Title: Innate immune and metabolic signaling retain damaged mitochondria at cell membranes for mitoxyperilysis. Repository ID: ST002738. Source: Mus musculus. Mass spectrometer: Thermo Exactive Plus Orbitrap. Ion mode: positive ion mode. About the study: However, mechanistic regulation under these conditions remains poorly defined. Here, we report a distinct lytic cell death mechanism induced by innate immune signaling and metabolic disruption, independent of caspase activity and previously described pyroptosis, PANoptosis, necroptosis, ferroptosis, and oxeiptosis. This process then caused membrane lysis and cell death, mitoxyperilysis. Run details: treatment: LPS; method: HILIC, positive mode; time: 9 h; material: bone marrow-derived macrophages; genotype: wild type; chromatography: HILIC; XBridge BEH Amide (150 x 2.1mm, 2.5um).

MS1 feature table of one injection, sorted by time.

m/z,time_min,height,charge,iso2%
84.123,18.49,3.0e5,-,-
585.986,18.49,2.4e5,-,-
638.010,18.53,1.7e6,1,-
654.968,18.53,1.1e6,-,-
818.973,18.53,7.8e5,1,-
830.992,18.53,7.2e5,-,-
272.005,18.53,6.6e5,-,-
702.972,18.53,4.7e5,-,-
447.019,18.53,2.8e5,-,-
666.000,18.53,2.6e5,-,-
181.083,18.53,2.4e5,-,-
872.994,18.53,2.2e5,-,-
447.107,18.53,2.0e5,-,-
269.113,18.56,7.8e5,-,-
677.974,18.56,5.7e5,-,-
544.483,18.56,3.1e5,-,-
608.990,18.56,3.0e5,-,-
269.048,18.56,2.0e5,-,-
845.021,18.60,2.4e6,-,-
513.127,18.60,5.0e5,-,-
268.950,18.60,3.9e5,-,-
269.043,18.60,3.6e5,-,-
731.993,18.60,3.5e5,-,-
738.967,18.60,3.0e5,-,-
760.479,18.60,2.3e5,-,-
433.241,18.60,2.0e5,-,-
105.003,18.60,2.0e5,-,-
707.986,18.64,9.5e5,1,-
656.947,18.64,6.0e5,-,-
678.013,18.64,3.3e5,-,-
90.639,18.64,3.1e5,-,-
156.077,18.64,2.9e5,-,-
667.487,18.64,2.8e5,-,-
491.966,18.64,2.1e5,-,-
213.146,18.64,2.0e5,-,-
346.040,18.68,1.2e6,-,-
595.016,18.68,8.9e5,-,-
746.999,18.68,8.7e5,1,71
625.983,18.68,8.1e5,-,-
638.512,18.68,7.7e5,-,-
789.990,18.68,6.7e5,2,-
368.022,18.68,6.0e5,-,-
759.977,18.68,5.0e5,-,-
718.976,18.68,5.0e5,2,-
708.487,18.68,3.3e5,2,-
872.493,18.68,3.2e5,-,-
678.475,18.68,3.0e5,-,-
648.005,18.68,3.0e5,-,-
831.994,18.68,2.6e5,-,-
513.970,18.68,2.4e5,-,-
123.003,18.68,2.3e5,-,-
584.982,18.71,1.5e6,2,-
636.974,18.71,7.0e5,-,-
764.021,18.71,6.1e5,-,-
454.150,18.71,4.1e5,-,-
290.144,18.71,3.9e5,-,-
372.147,18.71,3.8e5,-,-
501.995,18.71,2.8e5,-,-
618.155,18.71,2.8e5,-,-
499.983,18.71,2.6e5,-,-
576.111,18.71,2.5e5,-,-
700.158,18.71,2.4e5,-,-
432.766,18.71,2.3e5,-,-
268.163,18.71,2.0e5,-,-
664.997,18.75,1.0e6,-,-
595.974,18.75,9.7e5,-,-
492.959,18.75,6.6e5,-,-
554.971,18.75,4.1e5,-,-
866.978,18.75,3.7e5,-,-
820.970,18.75,3.7e5,-,-
690.991,18.75,3.6e5,-,-
84.123,18.75,3.2e5,-,-
246.181,18.75,3.0e5,-,-
279.254,18.75,2.3e5,-,-
76.479,18.75,2.3e5,-,-
155.974,18.79,1.5e6,-,-
543.982,18.79,1.1e6,-,-
666.985,18.79,7.3e5,-,-
307.050,18.79,3.1e5,-,-
830.005,18.83,2.0e5,-,-
91.622,18.86,5.7e5,-,-
269.044,18.86,3.8e5,-,-
649.991,18.86,3.5e5,-,-
494.109,18.86,3.1e5,-,-
572.991,18.86,2.5e5,-,-
105.004,18.86,2.4e5,-,-
228.983,18.86,2.2e5,-,-
76.479,18.86,2.0e5,-,-
633.132,18.90,2.3e6,1,-
387.124,18.90,1.7e6,1,-
365.142,18.90,1.4e6,-,-
305.000,18.90,7.8e5,-,-
797.138,18.90,6.8e5,-,-
326.982,18.90,6.5e5,-,-
293.035,18.90,5.7e5,-,-
408.985,18.90,5.2e5,-,-
526.987,18.90,4.0e5,-,-
779.076,18.90,3.4e5,-,-
282.977,18.90,3.2e5,-,-
364.046,18.90,3.1e5,-,-
